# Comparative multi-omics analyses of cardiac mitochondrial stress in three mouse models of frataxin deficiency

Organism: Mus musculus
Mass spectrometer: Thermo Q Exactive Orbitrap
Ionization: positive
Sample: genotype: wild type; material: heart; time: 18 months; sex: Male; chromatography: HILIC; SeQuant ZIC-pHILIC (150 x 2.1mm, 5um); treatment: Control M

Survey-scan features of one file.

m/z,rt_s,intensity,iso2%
637.232,691,1.0e5,-
318.085,691,1.0e5,-
345.106,691,1.0e5,-
345.140,691,8.9e4,-
152.038,691,8.5e4,-
139.018,691,8.0e4,-
471.182,691,7.7e4,-
319.080,691,7.6e4,-
168.077,691,7.3e4,-
154.061,691,6.5e4,-
680.123,691,6.2e4,-
515.073,691,3.8e4,-
596.161,691,2.7e4,-
131.034,692,3.7e5,-
170.043,692,3.3e5,-
466.125,692,2.1e5,-
282.118,692,1.6e5,-
613.178,692,1.3e5,-
464.136,692,1.3e5,-
359.148,692,1.2e5,-
206.114,692,1.2e5,-
148.499,692,1.1e5,-
279.093,692,1.1e5,-
392.034,692,1.0e5,-
127.050,692,1.0e5,-
304.100,692,9.9e4,-
342.140,692,9.8e4,-
345.096,692,9.0e4,-
85.028,692,8.2e4,-
230.051,692,7.9e4,-
760.220,692,7.9e4,-
348.091,692,7.8e4,-
502.095,692,7.6e4,-
187.019,692,7.5e4,-
103.063,692,7.3e4,-
617.141,692,6.8e4,-
275.171,692,6.7e4,-
539.088,692,6.5e4,-
146.060,692,6.2e4,-
273.066,692,5.9e4,-
126.091,692,5.2e4,-
234.145,692,3.2e4,-
172.061,693,2.3e5,-
268.060,693,2.2e5,-
85.048,693,1.6e5,-
426.048,693,1.3e5,-
355.042,693,1.0e5,-
206.048,693,1.0e5,-
160.097,693,9.6e4,-
529.174,693,9.2e4,-
213.160,693,9.0e4,-
361.059,693,8.8e4,-
80.049,693,8.6e4,-
156.102,693,7.0e4,-
319.071,693,6.7e4,-
75.031,693,6.0e4,-
252.083,693,5.5e4,-
210.076,693,5.4e4,-
235.154,693,5.0e4,-
213.094,693,3.0e4,-
310.113,694,2.7e5,-
332.095,694,1.6e5,-
228.232,694,1.4e5,-
168.032,694,1.3e5,-
139.123,694,1.2e5,-
688.114,694,1.2e5,-
110.071,694,1.1e5,-
159.157,694,9.0e4,-
685.203,694,8.4e4,-
226.038,694,7.4e4,-
354.285,694,6.8e4,-
172.116,694,6.8e4,-
473.075,694,6.6e4,-
635.137,694,6.6e4,-
153.139,694,6.5e4,-
425.044,695,2.1e5,-
296.051,695,1.9e5,-
227.034,695,1.7e5,-
790.105,695,1.6e5,-
339.065,695,1.3e5,-
332.039,695,1.3e5,-
488.107,695,9.7e4,-
339.077,695,8.2e4,-
131.118,695,8.0e4,-
652.229,695,5.1e4,-
180.087,697,1.4e5,-
274.103,697,1.3e5,-
195.088,697,9.2e4,-
317.096,697,7.5e4,-
657.119,697,7.4e4,-
306.129,697,6.9e4,-
120.081,697,5.8e4,-
287.055,697,5.8e4,-
91.058,697,5.3e4,-
200.092,697,4.7e4,-
208.064,698,1.2e5,-
230.140,698,1.0e5,-
180.045,698,9.2e4,-
105.074,698,6.2e4,-
215.158,698,5.6e4,-
164.143,698,5.5e4,-
163.087,698,4.9e4,-
133.076,698,4.8e4,-
175.108,698,3.9e4,-
261.156,699,3.6e5,-
218.102,699,1.2e5,-
254.069,699,1.0e5,-
442.185,699,1.0e5,-
117.066,699,9.5e4,-
193.144,699,9.3e4,-
97.076,699,8.6e4,-
836.177,699,7.8e4,-
181.097,699,5.1e4,-
337.561,699,4.9e4,-
178.072,699,4.3e4,-
118.065,699,4.3e4,-
130.123,699,4.2e4,-
466.098,700,1.1e5,-
319.120,700,1.1e5,-
122.086,700,5.1e4,-
318.130,700,3.6e4,-
319.045,702,2.8e5,-
285.119,702,1.9e5,-
271.104,702,1.8e5,-
303.067,702,1.7e5,-
288.119,702,1.1e5,-
452.082,702,1.0e5,-
365.113,702,6.3e4,-
218.154,702,4.1e4,-
347.229,703,2.1e5,-
281.098,703,9.5e4,-
164.092,703,5.1e4,-
225.196,703,3.8e4,-
213.045,703,3.6e4,-
134.049,704,1.9e5,-
421.112,704,7.0e4,-
245.060,704,6.9e4,-
122.085,704,6.0e4,-
98.060,704,5.7e4,-
216.035,704,5.6e4,-
234.087,704,4.6e4,-
74.024,705,3.5e5,-
293.084,705,2.7e5,-
134.039,705,2.1e5,-
254.045,705,1.3e5,-
316.079,705,9.5e4,-
663.142,705,9.3e4,-
134.038,705,8.9e4,-
330.553,705,8.1e4,-
115.050,705,6.7e4,-
273.039,705,4.6e4,-
122.077,705,4.6e4,-
133.105,705,4.0e4,-
147.070,705,3.9e4,-
348.048,705,3.6e4,-
212.085,705,3.4e4,-
175.071,706,3.2e5,-
136.049,706,2.8e5,-
438.067,706,2.4e5,-
134.050,706,1.8e5,-
134.051,706,1.7e5,-
422.089,706,1.5e5,-
557.115,706,1.0e5,-
291.069,706,5.6e4,-
134.053,706,5.1e4,-
259.059,706,4.7e4,-
180.105,706,4.4e4,-
373.208,706,4.4e4,-
307.097,706,4.3e4,-
238.092,706,3.2e4,-
212.022,706,3.1e4,-
289.052,708,2.9e5,-
156.027,708,2.3e5,-
267.082,708,1.8e5,-
424.077,708,9.8e4,-
273.119,708,6.9e4,-
249.108,708,6.1e4,-
328.125,708,5.9e4,-
284.079,708,3.9e4,-
190.071,708,3.7e4,-
169.986,708,3.4e4,-
289.064,709,8.5e4,-
446.060,709,8.3e4,-
147.113,709,8.1e4,-
219.098,709,7.5e4,-
148.004,709,5.9e4,-
560.162,709,5.8e4,-
255.059,709,4.7e4,-
259.051,709,4.6e4,-
479.076,709,4.1e4,-
106.086,709,4.0e4,-
476.013,709,2.7e4,-
311.034,710,1.5e5,-
470.144,710,1.5e5,-
256.093,710,1.5e5,-
527.159,710,1.5e5,-
333.028,710,9.6e4,-
298.101,710,9.5e4,-
204.134,710,9.2e4,-
247.129,710,7.4e4,-
